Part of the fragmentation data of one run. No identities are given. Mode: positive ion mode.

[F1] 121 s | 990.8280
BEGIN PEAKS
(145.046 0.049)
(162.070 0.016)
(188.090 0.023)
(200.085 0.016)
(230.095 0.033)
(230.104 0.071)
(248.112 0.050)
(267.110 0.040)
(410.153 0.028)
(677.293 0.020)
(738.237 0.018)
(828.750 0.029)
(869.310 0.030)
(901.817 0.028)
(974.293 0.023)
(981.813 0.667)
(982.316 0.747)
(982.801 0.203)
(982.838 0.125)
(983.306 0.057)
(983.333 0.040)
(990.822 1.000)
END PEAKS

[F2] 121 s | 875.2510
BEGIN PEAKS
(127.039 0.026)
(163.062 0.027)
(326.077 0.025)
(326.099 0.013)
(416.097 0.013)
(479.120 0.027)
(569.159 0.036)
(569.658 0.046)
(570.153 0.014)
(570.177 0.013)
(632.165 0.030)
(632.667 0.019)
(632.688 0.021)
(722.203 0.093)
(722.231 0.018)
(722.693 0.054)
(722.723 0.019)
(723.222 0.022)
(785.213 0.019)
(858.347 0.029)
(866.247 0.013)
(875.249 1.000)
END PEAKS

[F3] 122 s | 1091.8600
BEGIN PEAKS
(162.081 0.019)
(271.095 0.010)
(324.132 0.017)
(468.183 0.007)
(634.234 0.013)
(713.892 0.012)
(939.299 0.009)
(939.805 0.010)
(1002.340 0.008)
(1010.828 0.011)
(1022.354 0.006)
(1082.365 0.012)
(1083.845 0.020)
(1084.325 0.007)
(1084.371 0.007)
(1091.845 1.000)
END PEAKS

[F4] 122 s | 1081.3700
BEGIN PEAKS
(121.067 0.073)
(145.051 0.123)
(253.069 0.132)
(253.082 0.078)
(271.081 0.094)
(307.104 1.000)
(308.113 0.069)
(397.124 0.067)
(433.137 0.071)
(433.153 0.095)
(451.135 0.066)
(451.150 0.250)
(469.163 0.480)
(470.162 0.131)
(595.181 0.146)
(613.202 0.981)
(614.209 0.183)
(757.233 0.107)
(757.268 0.125)
(775.260 0.143)
(919.303 0.067)
(1081.368 0.219)
END PEAKS

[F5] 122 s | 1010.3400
BEGIN PEAKS
(129.047 0.009)
(264.872 0.009)
(286.019 0.015)
(307.103 0.015)
(450.165 0.009)
(643.161 0.011)
(649.689 0.009)
(704.260 0.009)
(704.906 0.013)
(768.208 0.011)
(786.736 0.014)
(796.307 0.010)
(836.264 0.013)
(907.700 0.015)
(917.344 0.013)
(920.293 0.009)
(943.252 0.013)
(969.101 0.010)
(976.742 0.013)
(979.712 0.013)
(1006.655 0.009)
(1010.327 1.000)
END PEAKS

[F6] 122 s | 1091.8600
BEGIN PEAKS
(162.085 0.012)
(269.113 0.007)
(307.105 0.015)
(320.170 0.008)
(324.129 0.008)
(454.163 0.007)
(595.176 0.009)
(630.244 0.017)
(633.237 0.008)
(637.179 0.008)
(683.486 0.016)
(786.307 0.009)
(858.258 0.015)
(865.167 0.009)
(938.803 0.011)
(939.795 0.008)
(942.306 0.013)
(968.343 0.009)
(1011.803 0.010)
(1080.388 0.009)
(1084.332 0.017)
(1091.844 1.000)
END PEAKS

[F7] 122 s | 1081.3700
BEGIN PEAKS
(145.056 0.070)
(253.067 0.110)
(253.081 0.077)
(289.091 0.061)
(289.106 0.061)
(307.102 1.000)
(307.118 0.184)
(308.108 0.077)
(415.130 0.098)
(433.130 0.107)
(434.137 0.075)
(451.143 0.227)
(451.167 0.057)
(469.161 0.200)
(469.180 0.056)
(577.180 0.046)
(613.198 0.688)
(614.198 0.066)
(614.219 0.135)
(775.246 0.069)
(920.291 0.049)
(1081.365 0.094)
END PEAKS

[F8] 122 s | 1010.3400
BEGIN PEAKS
(147.049 0.215)
(308.108 1.000)
(325.111 0.226)
(433.155 0.462)
(442.243 0.355)
(453.168 0.215)
(493.206 0.258)
(495.134 0.258)
(605.789 0.194)
(648.105 0.237)
(705.167 0.194)
(743.655 0.194)
(799.711 0.226)
(857.257 0.355)
(857.798 0.215)
(879.469 0.237)
(931.290 0.194)
(941.385 0.237)
(992.319 0.709)
(1000.827 0.269)
(1001.797 0.462)
(1002.816 0.237)
END PEAKS

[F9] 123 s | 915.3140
BEGIN PEAKS
(285.109 0.211)
(286.112 0.021)
(447.160 0.437)
(448.161 0.061)
(591.192 0.037)
(592.198 0.023)
(609.214 1.000)
(610.213 0.166)
(753.255 0.275)
(754.258 0.113)
(915.309 0.909)
END PEAKS

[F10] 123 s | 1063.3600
BEGIN PEAKS
(127.037 0.107)
(145.050 0.085)
(253.072 0.183)
(307.105 1.000)
(308.097 0.082)
(308.113 0.083)
(385.117 0.070)
(397.118 0.072)
(415.125 0.117)
(433.133 0.188)
(451.146 0.235)
(452.154 0.112)
(541.163 0.068)
(595.200 0.217)
(613.195 0.407)
(613.222 0.285)
(614.206 0.193)
(703.221 0.075)
(722.218 0.094)
(739.235 0.074)
(757.237 0.118)
(823.290 0.067)
END PEAKS

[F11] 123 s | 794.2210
BEGIN PEAKS
(127.038 0.101)
(145.047 0.046)
(145.054 0.040)
(163.059 0.032)
(307.113 0.050)
(326.076 0.092)
(327.128 0.038)
(335.080 0.038)
(451.153 0.045)
(479.113 0.096)
(488.129 0.135)
(488.149 0.056)
(632.173 0.229)
(632.678 0.100)
(641.164 0.077)
(641.194 0.100)
(641.680 0.062)
(642.695 0.051)
(722.705 0.039)
(786.219 0.055)
(786.267 0.042)
(794.219 1.000)
END PEAKS

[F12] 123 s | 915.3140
BEGIN PEAKS
(285.111 0.232)
(286.119 0.022)
(447.160 0.458)
(448.153 0.020)
(448.171 0.047)
(591.203 0.047)
(609.212 1.000)
(610.218 0.274)
(753.258 0.247)
(753.291 0.024)
(754.256 0.062)
(915.311 0.962)
END PEAKS

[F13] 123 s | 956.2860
BEGIN PEAKS
(97.034 0.027)
(127.045 0.037)
(163.057 0.021)
(253.083 0.021)
(254.066 0.023)
(271.081 0.035)
(307.116 0.036)
(434.139 0.022)
(505.031 0.040)
(613.191 0.024)
(632.202 0.045)
(641.671 0.037)
(650.186 0.026)
(777.747 0.023)
(794.231 0.026)
(794.730 0.022)
(802.360 0.027)
(947.272 0.562)
(947.771 0.548)
(948.271 0.261)
(948.768 0.099)
(956.282 1.000)
END PEAKS

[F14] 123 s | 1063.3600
BEGIN PEAKS
(145.046 0.129)
(253.075 0.235)
(271.092 0.103)
(289.090 0.201)
(307.086 0.112)
(307.105 0.875)
(308.105 0.120)
(433.123 0.117)
(433.139 0.181)
(434.137 0.129)
(451.132 0.240)
(451.150 0.423)
(469.156 0.136)
(560.177 0.099)
(577.181 0.115)
(595.185 0.374)
(613.197 1.000)
(721.217 0.119)
(757.234 0.396)
(758.251 0.242)
(919.298 0.135)
(1063.357 0.649)
END PEAKS

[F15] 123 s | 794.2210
BEGIN PEAKS
(127.039 0.031)
(145.050 0.067)
(145.057 0.037)
(245.076 0.038)
(253.076 0.030)
(307.104 0.088)
(326.073 0.093)
(327.138 0.038)
(347.160 0.056)
(433.149 0.032)
(479.123 0.039)
(488.124 0.088)
(488.142 0.031)
(624.178 0.041)
(632.166 0.111)
(632.669 0.060)
(641.156 0.033)
(641.185 0.079)
(759.276 0.030)
(777.752 0.058)
(786.236 0.033)
(794.223 1.000)
END PEAKS

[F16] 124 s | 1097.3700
BEGIN PEAKS
(173.094 1.000)
END PEAKS

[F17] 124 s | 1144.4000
BEGIN PEAKS
(200.085 0.020)
(230.103 0.117)
(305.099 0.020)
(410.166 0.045)
(635.184 0.025)
(641.220 0.025)
(797.349 0.061)
(838.268 0.035)
(918.364 0.033)
(947.323 0.039)
(1046.178 0.023)
(1134.840 0.126)
(1134.884 0.114)
(1135.363 1.000)
(1135.867 0.800)
(1136.365 0.377)
(1136.439 0.034)
(1136.880 0.065)
(1136.915 0.038)
(1137.381 0.031)
END PEAKS

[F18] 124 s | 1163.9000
BEGIN PEAKS
(1010.362 1.000)
END PEAKS

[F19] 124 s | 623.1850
BEGIN PEAKS
(73.034 0.059)
(85.031 0.077)
(123.051 0.084)
(145.050 0.159)
(145.056 0.144)
(163.064 0.105)
(287.129 1.000)
(288.121 0.076)
(289.128 0.085)
(311.083 0.073)
(317.098 0.153)
(331.062 0.068)
(384.107 0.073)
(461.173 0.071)
(470.148 0.077)
(471.157 0.082)
(492.145 0.098)
(542.168 0.070)
(542.672 0.146)
(542.706 0.108)
(543.191 0.066)
(575.211 0.066)
END PEAKS

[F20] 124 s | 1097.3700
BEGIN PEAKS
(173.095 0.591)
(613.196 1.000)
END PEAKS

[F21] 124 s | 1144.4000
BEGIN PEAKS
(200.093 0.042)
(230.109 0.064)
(248.104 0.063)
(435.151 0.064)
(483.189 0.047)
(684.940 0.057)
(724.519 0.035)
(828.779 0.064)
(845.391 0.045)
(847.303 0.036)
(891.247 0.036)
(982.836 0.078)
(1015.354 0.069)
(1063.309 0.052)
(1134.848 0.087)
(1134.879 0.316)
(1135.354 1.000)
(1135.392 0.428)
(1135.875 0.907)
(1136.354 0.373)
(1136.382 0.182)
(1136.873 0.230)
END PEAKS

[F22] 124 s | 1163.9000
BEGIN PEAKS
(687.721 0.641)
(752.111 0.641)
(770.923 1.000)
(955.269 0.679)
(1102.853 0.679)
(1106.480 0.924)
(1141.534 0.604)
(1154.867 0.736)
(1155.344 0.751)
(1155.374 0.777)
END PEAKS

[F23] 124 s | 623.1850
BEGIN PEAKS
(127.039 0.102)
(145.052 0.214)
(285.109 0.074)
(287.127 1.000)
(288.128 0.113)
(299.117 0.064)
(309.115 0.105)
(317.098 0.075)
(317.110 0.072)
(330.108 0.063)
(389.128 0.063)
(449.194 0.100)
(455.109 0.081)
(462.185 0.088)
(470.149 0.067)
(472.170 0.066)
(491.141 0.080)
(492.138 0.064)
(542.172 0.086)
(542.674 0.069)
(580.210 0.055)
(615.213 0.050)
END PEAKS

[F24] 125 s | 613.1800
BEGIN PEAKS
(69.034 0.028)
(85.028 0.034)
(97.029 0.217)
(109.036 0.031)
(127.040 0.767)
(145.049 1.000)
(146.054 0.037)
(163.060 0.154)
(229.074 0.038)
(241.071 0.092)
(253.072 0.112)
(271.083 0.100)
(272.090 0.025)
(287.128 0.028)
(289.093 0.070)
(307.103 0.132)
(451.183 0.032)
END PEAKS

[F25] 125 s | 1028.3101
BEGIN PEAKS
(145.045 0.012)
(307.109 0.069)
(326.078 0.018)
(416.126 0.012)
(434.140 0.011)
(451.144 0.016)
(498.357 0.021)
(569.155 0.016)
(631.206 0.011)
(632.171 0.013)
(635.193 0.009)
(668.148 0.017)
(696.600 0.011)
(703.204 0.012)
(722.195 0.018)
(724.089 0.011)
(777.276 0.010)
(785.210 0.016)
(785.232 0.021)
(797.649 0.013)
(880.575 0.010)
(1028.295 1.000)
END PEAKS

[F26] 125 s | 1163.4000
BEGIN PEAKS
(177.051 0.423)
(322.393 0.519)
(497.690 0.461)
(566.509 0.558)
(610.135 1.000)
(614.191 0.904)
(635.190 0.808)
(719.453 0.500)
(739.144 0.846)
(752.761 0.461)
(773.282 0.423)
(777.104 0.461)
(897.908 0.865)
(941.276 0.654)
(1043.942 0.423)
(1090.756 0.692)
(1132.391 0.923)
(1133.370 0.827)
(1146.381 0.461)
(1153.896 0.461)
(1154.865 0.539)
(1155.839 0.885)
END PEAKS

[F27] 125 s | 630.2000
BEGIN PEAKS
(85.030 0.162)
(127.041 0.183)
(145.049 0.573)
(146.061 0.248)
(162.074 0.271)
(226.057 0.112)
(240.097 0.151)
(241.069 0.172)
(253.073 0.199)
(271.085 0.244)
(287.089 0.183)
(307.103 0.262)
(324.125 0.369)
(324.137 0.314)
(325.089 0.351)
(325.105 0.527)
(379.104 0.103)
(388.098 0.151)
(415.137 0.111)
(474.188 0.211)
(478.137 1.000)
(612.206 0.136)
END PEAKS

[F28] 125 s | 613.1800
BEGIN PEAKS
(85.028 0.048)
(97.029 0.199)
(109.028 0.027)
(127.040 0.813)
(145.050 1.000)
(146.052 0.033)
(163.056 0.042)
(163.063 0.047)
(223.065 0.023)
(229.068 0.050)
(241.068 0.079)
(253.073 0.136)
(253.083 0.036)
(254.071 0.025)
(271.081 0.071)
(287.121 0.037)
(289.091 0.048)
(307.103 0.100)
(307.121 0.032)
(385.113 0.022)
END PEAKS

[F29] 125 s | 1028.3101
BEGIN PEAKS
(253.073 0.488)
(254.086 0.667)
(307.104 0.476)
(368.113 0.452)
(416.109 0.452)
(559.170 0.381)
(613.185 0.536)
(632.161 0.559)
(632.181 0.607)
(673.215 0.393)
(777.497 0.631)
(785.228 1.000)
(797.238 0.488)
(866.231 0.595)
(875.235 0.429)
(876.262 0.601)
(903.292 0.571)
(938.266 0.785)
(941.268 0.440)
(947.754 0.559)
(987.798 0.440)
(1019.281 0.583)
END PEAKS

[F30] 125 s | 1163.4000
BEGIN PEAKS
(271.082 0.373)
(305.138 0.627)
(307.111 0.559)
(349.118 0.441)
(466.148 0.407)
(593.682 0.610)
(759.256 0.424)
(785.948 0.525)
(860.233 0.491)
(958.902 1.000)
(1001.833 0.424)
(1020.174 0.458)
(1031.809 0.508)
(1085.618 0.983)
(1132.367 0.525)
(1141.031 0.424)
(1141.327 0.559)
(1145.401 0.474)
(1153.894 0.576)
(1154.206 0.390)
(1154.860 0.712)
(1155.339 0.796)
END PEAKS

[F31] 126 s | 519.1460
BEGIN PEAKS
(361.110 1.000)
(362.116 0.117)
END PEAKS

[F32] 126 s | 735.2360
BEGIN PEAKS
(207.075 0.024)
(230.100 0.023)
(249.080 0.041)
(249.088 0.036)
(251.105 0.029)
(266.138 0.021)
(267.097 0.587)
(268.096 0.049)
(269.118 0.056)
(364.131 0.028)
(411.173 0.022)
(429.150 0.540)
(430.161 0.068)
(431.158 0.024)
(548.514 0.023)
(573.200 0.112)
(574.189 0.040)
(717.240 0.035)
(717.277 0.110)
(718.253 0.034)
(719.261 0.052)
(735.245 1.000)
END PEAKS

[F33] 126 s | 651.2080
BEGIN PEAKS
(127.037 0.110)
(145.051 0.105)
(183.076 1.000)
(183.088 0.173)
(184.079 0.052)
(184.087 0.079)
(345.130 0.177)
(489.184 0.022)
(491.193 0.027)
END PEAKS

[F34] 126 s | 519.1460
BEGIN PEAKS
(361.110 1.000)
(361.134 0.053)
(362.114 0.055)
(362.131 0.027)
END PEAKS

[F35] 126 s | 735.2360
BEGIN PEAKS
(157.057 0.050)
(173.042 0.036)
(230.102 0.084)
(231.111 0.054)
(249.092 0.096)
(251.103 0.078)
(267.098 0.572)
(269.115 0.053)
(393.148 0.070)
(429.148 0.323)
(430.144 0.044)
(471.652 0.126)
(573.195 0.115)
(573.227 0.043)
(574.195 0.120)
(592.166 0.031)
(717.216 0.053)
(717.250 0.096)
(717.280 0.045)
(718.218 0.027)
(719.279 0.057)
(735.245 1.000)
END PEAKS

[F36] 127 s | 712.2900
BEGIN PEAKS
(244.157 0.246)
(245.128 0.028)
(245.167 0.026)
(326.073 0.024)
(406.209 1.000)
(407.102 0.028)
(407.211 0.128)
(407.228 0.096)
(532.247 0.020)
(550.245 0.044)
END PEAKS

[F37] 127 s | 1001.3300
BEGIN PEAKS
(127.046 0.016)
(145.056 0.012)
(271.088 0.017)
(307.094 0.016)
(307.109 0.023)
(614.231 0.011)
(615.243 0.017)
(637.393 0.011)
(686.254 0.018)
(712.981 0.025)
(847.731 0.011)
(913.412 0.018)
(983.318 0.012)
(990.556 0.011)
(992.313 0.188)
(992.812 0.202)
(992.840 0.044)
(993.299 0.038)
(993.330 0.037)
(994.299 0.013)
(994.343 0.011)
(1001.316 1.000)
END PEAKS

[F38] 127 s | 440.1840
BEGIN PEAKS
(85.029 0.033)
(91.040 0.035)
(142.118 0.065)
(142.128 0.036)
(145.065 0.042)
(173.059 0.027)
(188.057 0.027)
(200.131 0.032)
(221.097 0.044)
(238.065 0.032)
(242.138 0.374)
(243.142 0.110)
(260.145 0.544)
(260.155 1.000)
(278.116 0.079)
(279.101 0.539)
(279.142 0.042)
(398.215 0.028)
(404.190 0.169)
(422.172 0.036)
(422.203 0.457)
(423.208 0.040)
END PEAKS

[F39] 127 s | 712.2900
BEGIN PEAKS
(244.158 0.463)
(245.159 0.044)
(335.084 0.027)
(388.135 0.024)
(406.207 1.000)
(407.212 0.227)
(522.073 0.037)
(550.257 0.041)
(628.771 0.024)
END PEAKS

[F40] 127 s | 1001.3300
BEGIN PEAKS
(97.029 0.024)
(145.051 0.069)
(159.068 0.022)
(189.106 0.040)
(233.090 0.031)
(271.098 0.025)
(289.097 0.054)
(307.098 0.062)
(385.113 0.029)
(615.211 0.022)
(635.196 0.048)
(641.216 0.023)
(642.190 0.054)
(757.418 0.030)
(758.242 0.024)
(790.304 0.030)
(992.295 0.130)
(992.342 0.072)
(992.805 0.099)
(992.842 0.061)
(993.326 0.107)
(1001.316 1.000)
END PEAKS

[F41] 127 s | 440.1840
BEGIN PEAKS
(112.113 0.059)
(112.121 0.039)
(142.048 0.038)
(142.058 0.038)
(142.121 0.045)
(192.078 0.092)
(215.099 0.041)
(224.128 0.035)
(242.133 0.212)
(242.145 0.178)
(243.141 0.124)
(247.264 0.049)
(260.151 1.000)
(261.153 0.089)
(278.106 0.041)
(279.100 0.621)
(364.099 0.039)
(404.194 0.225)
(405.198 0.078)
(422.191 0.111)
(422.207 0.432)
(423.203 0.095)
END PEAKS

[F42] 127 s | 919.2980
BEGIN PEAKS
(127.035 0.062)
(127.043 0.071)
(145.051 0.218)
(163.058 0.079)
(241.070 0.040)
(253.073 0.199)
(271.080 0.156)
(289.091 0.092)
(307.102 1.000)
(307.126 0.026)
(308.106 0.070)
(397.115 0.040)
(415.116 0.046)
(415.134 0.038)
(433.135 0.141)
(434.141 0.079)
(451.146 0.119)
(452.146 0.025)
(469.158 0.036)
(595.197 0.023)
(613.197 0.325)
(614.206 0.074)
END PEAKS

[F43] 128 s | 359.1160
BEGIN PEAKS
(91.037 0.046)
(91.044 0.032)
(124.114 0.025)
(137.070 0.316)
(137.077 0.142)
(138.071 0.058)
(138.081 0.051)
(163.094 0.065)
(179.087 0.035)
(197.093 1.000)
(198.089 0.062)
(198.100 0.042)
(198.111 0.037)
(202.080 0.021)
(295.103 0.039)
(311.080 0.030)
END PEAKS

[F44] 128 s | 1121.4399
BEGIN PEAKS
(185.049 0.045)
(187.080 0.029)
(290.116 0.019)
(307.109 0.018)
(315.124 0.018)
(322.134 0.026)
(331.105 0.022)
(344.092 0.019)
(379.076 0.020)
(475.167 0.018)
(493.167 0.031)
(746.247 0.019)
(748.981 0.028)
(814.273 0.018)
(853.178 0.022)
(860.567 0.021)
(925.268 0.019)
(970.274 0.043)
(1095.323 0.144)
(1112.370 0.093)
(1112.886 0.021)
(1121.433 1.000)
END PEAKS

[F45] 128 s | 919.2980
BEGIN PEAKS
(97.030 0.035)
(127.038 0.152)
(145.049 0.154)
(163.059 0.091)
(241.064 0.048)
(253.070 0.247)
(271.081 0.148)
(289.093 0.139)
(307.101 1.000)
(308.098 0.046)
(308.109 0.035)
(385.125 0.036)
(391.127 0.038)
(415.126 0.077)
(433.134 0.172)
(451.141 0.125)
(469.143 0.050)
(469.161 0.073)
(559.173 0.035)
(577.185 0.030)
(613.198 0.219)
(614.206 0.061)
END PEAKS

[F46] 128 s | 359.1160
BEGIN PEAKS
(71.012 0.023)
(91.046 0.036)
(95.017 0.036)
(97.030 0.037)
(109.074 0.026)
(114.128 0.025)
(137.071 0.204)
(137.082 0.030)
(138.075 0.051)
(140.035 0.024)
(141.042 0.027)
(161.072 0.030)
(179.081 0.048)
(182.022 0.067)
(197.093 1.000)
(198.096 0.118)
(256.149 0.024)
(277.107 0.022)
(277.118 0.023)
(284.106 0.020)
(330.165 0.020)
(355.187 0.021)
END PEAKS

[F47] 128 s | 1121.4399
BEGIN PEAKS
(163.065 0.467)
(173.052 0.444)
(253.076 0.778)
(271.081 0.645)
(301.153 0.578)
(307.119 0.578)
(312.070 0.511)
(341.157 0.489)
(349.122 0.511)
(555.122 1.000)
(613.204 0.534)
(628.643 0.511)
(650.276 0.645)
(739.227 0.667)
(793.711 0.733)
(815.331 0.622)
(902.341 0.844)
(1051.836 0.733)
(1112.293 0.578)
(1112.351 0.511)
(1112.772 0.511)
(1116.411 0.556)
END PEAKS

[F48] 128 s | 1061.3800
BEGIN PEAKS
(287.124 0.103)
(288.127 0.007)
(307.108 0.011)
(431.165 0.016)
(449.177 0.142)
(450.181 0.027)
(451.145 0.008)
(593.220 0.070)
(594.222 0.014)
(611.227 0.025)
(611.254 0.005)
(612.232 0.008)
(613.196 0.008)
(737.259 0.008)
(755.272 0.103)
(756.273 0.029)
(899.314 0.056)
(900.342 0.006)
(917.327 0.023)
(1061.368 1.000)
END PEAKS

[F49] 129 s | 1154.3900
BEGIN PEAKS
(145.053 0.012)
(307.108 0.028)
(319.109 0.013)
(613.193 0.018)
(613.218 0.018)
(664.202 0.029)
(739.926 0.011)
(757.240 0.015)
(840.627 0.013)
(954.793 0.017)
(1045.331 0.011)
(1047.313 0.014)
(1069.346 0.046)
(1144.723 0.016)
(1145.354 0.039)
(1145.854 0.056)
(1145.892 0.039)
(1146.374 0.017)
(1146.900 0.012)
(1147.322 0.017)
(1150.025 0.024)
(1154.373 1.000)
END PEAKS

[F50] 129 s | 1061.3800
BEGIN PEAKS
(287.125 0.086)
(307.107 0.010)
(431.169 0.012)
(449.177 0.178)
(450.181 0.028)
(593.219 0.085)
(594.224 0.020)
(611.228 0.024)
(612.233 0.008)
(755.273 0.121)
(756.276 0.024)
(899.311 0.030)
(899.350 0.008)
(900.321 0.018)
(917.330 0.019)
(1061.366 1.000)
END PEAKS

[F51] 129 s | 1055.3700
BEGIN PEAKS
(192.977 0.009)
(281.104 0.019)
(281.117 0.065)
(297.124 0.018)
(451.164 0.017)
(478.210 0.016)
(588.199 0.019)
(640.152 0.020)
(699.241 0.010)
(737.140 0.011)
(771.282 0.021)
(816.933 0.029)
(867.296 0.010)
(949.794 0.018)
(1030.969 0.011)
(1037.377 0.010)
(1043.971 0.010)
(1050.557 0.010)
(1050.887 0.014)
(1050.985 0.013)
(1051.012 0.010)
(1055.357 1.000)
END PEAKS

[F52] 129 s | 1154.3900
BEGIN PEAKS
(165.065 0.141)
(274.015 0.136)
(307.099 0.272)
(307.111 0.168)
(309.105 0.245)
(431.157 0.152)
(433.144 0.284)
(448.151 0.163)
(452.139 0.163)
(578.188 0.201)
(757.242 0.315)
(842.271 0.141)
(847.794 0.152)
(850.249 0.223)
(911.582 0.179)
(1083.795 0.136)
(1086.883 0.152)
(1106.362 0.163)
(1141.776 0.402)
(1145.359 0.364)
(1145.871 1.000)
(1149.675 0.163)
END PEAKS

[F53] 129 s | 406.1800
BEGIN PEAKS
(127.039 0.022)
(144.065 0.186)
(162.076 0.090)
(226.144 0.044)
(244.154 1.000)
(245.159 0.116)
END PEAKS

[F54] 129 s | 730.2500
BEGIN PEAKS
(97.030 0.026)
(197.114 0.012)
(214.105 0.075)
(214.115 0.030)
(215.117 0.014)
(262.106 0.024)
(262.121 0.016)
(376.158 0.041)
(376.172 0.015)
(377.158 0.018)
(404.197 0.015)
(406.207 0.012)
(407.224 0.022)
(424.166 0.043)
(520.223 0.017)
(521.208 0.015)
(682.251 0.168)
(683.255 0.038)
(684.273 0.012)
(712.300 0.117)
(713.307 0.037)
(730.259 1.000)
END PEAKS

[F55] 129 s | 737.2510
BEGIN PEAKS
(127.042 0.037)
(145.046 0.036)
(145.056 0.028)
(251.105 0.263)
(252.115 0.025)
(253.069 0.025)
(269.115 1.000)
(270.118 0.081)
(413.157 0.085)
(413.177 0.024)
(431.166 0.338)
(431.195 0.022)
(432.168 0.058)
(575.194 0.028)
(575.219 0.036)
(576.208 0.046)
END PEAKS

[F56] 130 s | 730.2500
BEGIN PEAKS
(210.163 0.015)
(214.104 0.071)
(214.115 0.017)
(231.080 0.016)
(244.171 0.069)
(262.115 0.044)
(376.151 0.025)
(376.164 0.018)
(404.188 0.061)
(406.208 0.038)
(424.165 0.034)
(424.197 0.026)
(431.148 0.018)
(472.259 0.017)
(520.201 0.030)
(548.090 0.015)
(682.227 0.021)
(682.260 0.240)
(683.262 0.057)
(712.304 0.143)
(713.299 0.042)
(730.259 1.000)
END PEAKS

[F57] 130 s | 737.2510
BEGIN PEAKS
(127.042 0.022)
(145.049 0.024)
(145.056 0.021)
(161.075 0.022)
(233.098 0.021)
(251.105 0.194)
(252.108 0.037)
(269.114 1.000)
(270.116 0.068)
(270.125 0.029)
(413.159 0.060)
(431.170 0.217)
(432.170 0.028)
(557.195 0.024)
(575.208 0.040)
(719.268 0.029)
(737.260 0.252)
END PEAKS

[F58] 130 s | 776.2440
BEGIN PEAKS
(127.038 0.436)
(127.045 0.216)
(145.051 0.824)
(163.068 0.146)
(229.065 0.144)
(272.088 0.155)
(287.124 0.676)
(307.108 0.211)
(329.076 0.139)
(449.179 0.429)
(491.146 0.236)
(542.174 0.630)
(542.197 0.255)
(542.678 0.209)
(623.211 0.180)
(624.199 0.148)
(635.195 0.186)
(695.219 1.000)
(695.720 0.500)
(695.741 0.218)
(696.236 0.465)
(755.273 0.373)
END PEAKS

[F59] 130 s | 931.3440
BEGIN PEAKS
(97.028 0.010)
(97.036 0.023)
(127.037 0.014)
(127.047 0.030)
(159.074 0.017)
(287.128 0.134)
(421.907 0.013)
(445.184 0.082)
(446.182 0.014)
(449.173 0.141)
(449.189 0.070)
(450.180 0.029)
(607.233 0.146)
(607.258 0.023)
(608.247 0.021)
(612.820 0.010)
(625.702 0.017)
(769.287 0.395)
(770.283 0.075)
(770.312 0.073)
(913.297 0.013)
(931.338 1.000)
END PEAKS

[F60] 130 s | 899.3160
BEGIN PEAKS
(97.036 0.079)
(127.043 0.184)
(287.080 0.133)
(287.126 0.483)
(307.119 0.136)
(367.123 0.127)
(431.130 0.121)
(431.168 0.410)
(432.159 0.119)
(432.181 0.141)
(447.173 0.076)
(449.184 0.582)
(450.191 0.107)
(593.207 0.709)
(593.230 1.000)
(611.255 0.220)
(612.233 0.082)
(738.733 0.085)
(755.275 0.751)
(756.259 0.121)
(757.251 0.099)
(881.297 0.215)
END PEAKS

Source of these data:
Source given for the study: cover crops
Preparation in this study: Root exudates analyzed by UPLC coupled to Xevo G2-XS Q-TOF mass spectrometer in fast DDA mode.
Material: root exudate
Study: CoverCrop RootExudates LCMS/MS DDA
